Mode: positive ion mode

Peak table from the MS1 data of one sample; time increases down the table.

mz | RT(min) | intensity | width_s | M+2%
330.136 | 10.95 | 1.8e1 | 4 | -
595.301 | 10.95 | 1.7e1 | 6 | -
143.965 | 10.96 | 3.2e1 | 18 | -
430.898 | 10.97 | 1.9e1 | 2 | -
158.004 | 10.97 | 1.3e1 | 7 | -
155.005 | 10.98 | 2.1e1 | 3 | -
101.012 | 10.98 | 1.2e1 | 6 | -
696.420 | 11.01 | 2.6e1 | 4 | -
100.510 | 11.02 | 4.3e1 | 68 | -
355.289 | 11.02 | 2.5e1 | 6 | -
182.983 | 11.03 | 2.9e1 | 6 | -
732.310 | 11.03 | 1.9e1 | 3 | -
130.966 | 11.04 | 2.4e1 | 3 | -
696.428 | 11.04 | 1.9e1 | 3 | -
185.989 | 11.04 | 1.1e1 | 6 | -
184.987 | 11.06 | 2.3e1 | 9 | -
348.146 | 11.06 | 1.2e1 | 3 | -
528.230 | 11.08 | 1.9e1 | 6 | -
561.182 | 11.09 | 5.2e1 | 8 | -
113.017 | 11.09 | 1.5e1 | 7 | -
1010.502 | 11.09 | 5.8e1 | 3 | -
259.210 | 11.09 | 3.7e1 | 7 | -
1065.409 | 11.09 | 1.8e1 | 6 | -
241.893 | 11.09 | 1.8e1 | 4 | -
534.218 | 11.10 | 1.6e1 | 2 | -
1064.429 | 11.10 | 1.5e1 | 4 | -
100.015 | 11.10 | 1.2e1 | 12 | -
536.289 | 11.10 | 1.1e1 | 2 | -
282.087 | 11.11 | 1.5e1 | 7 | -
280.088 | 11.11 | 1.2e1 | 3 | -
1062.418 | 11.12 | 2.1e1 | 5 | -
143.960 | 11.12 | 1.9e1 | 6 | -
112.519 | 11.12 | 1.7e1 | 4 | -
263.243 | 11.12 | 1.3e1 | 6 | -
111.520 | 11.13 | 2.4e1 | 7 | -
507.271 | 11.13 | 2.0e1 | 4 | -
532.218 | 11.13 | 1.6e1 | 4 | -
185.988 | 11.13 | 1.1e1 | 4 | -
201.016 | 11.14 | 1.5e1 | 2 | -
494.332 | 11.15 | 1.9e1 | 5 | -
